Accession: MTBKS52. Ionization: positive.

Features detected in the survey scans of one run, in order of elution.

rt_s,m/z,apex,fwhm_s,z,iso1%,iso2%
997,603.568,3.4e1,7,-,-,-
997,673.640,2.9e1,3,-,-,-
997,700.666,2.7e1,6,-,-,-
997,313.242,2.6e1,10,-,-,-
997,529.418,2.5e1,2,-,-,-
997,559.490,2.4e1,3,-,-,-
997,569.587,2.4e1,10,-,-,-
997,657.612,2.4e1,6,-,-,-
997,685.623,2.3e1,5,-,-,-
997,498.501,2.2e1,4,1,46,-
997,906.775,1.5e1,4,-,-,-
997,532.496,1.3e1,4,-,-,-
998,633.613,4.8e1,6,-,-,-
998,648.632,4.7e1,7,-,-,-
998,618.600,4.5e1,5,-,-,-
998,625.631,3.7e1,6,-,-,-
998,534.508,2.8e1,5,-,-,-
998,575.520,2.5e1,9,-,-,-
998,525.515,2.2e1,4,-,-,-
998,112.088,2.0e1,15,-,-,-
998,544.484,1.8e1,6,-,-,-
998,250.182,1.7e1,13,-,-,-
998,583.495,1.3e1,4,-,-,-
999,579.564,4.2e1,13,-,-,-
999,540.551,3.8e1,5,-,-,-
999,510.506,2.6e1,4,-,-,-
999,598.624,2.6e1,4,-,-,-
999,900.787,1.7e1,6,-,-,-
999,136.026,1.5e1,7,-,-,-
999,639.669,1.4e1,3,-,-,-
1000,534.501,3.4e1,5,-,-,-
1000,659.622,3.1e1,4,-,-,-
1000,102.129,2.9e1,48,-,-,-
1000,663.467,2.3e1,6,-,-,-
1000,407.334,2.0e1,4,-,-,-
1000,611.617,1.8e1,3,-,-,-
1000,358.267,1.1e1,4,-,-,-
1000,600.547,2.4e1,5,-,-,-
1000,496.482,2.0e1,4,-,-,-
1000,741.699,1.0e1,3,-,-,-
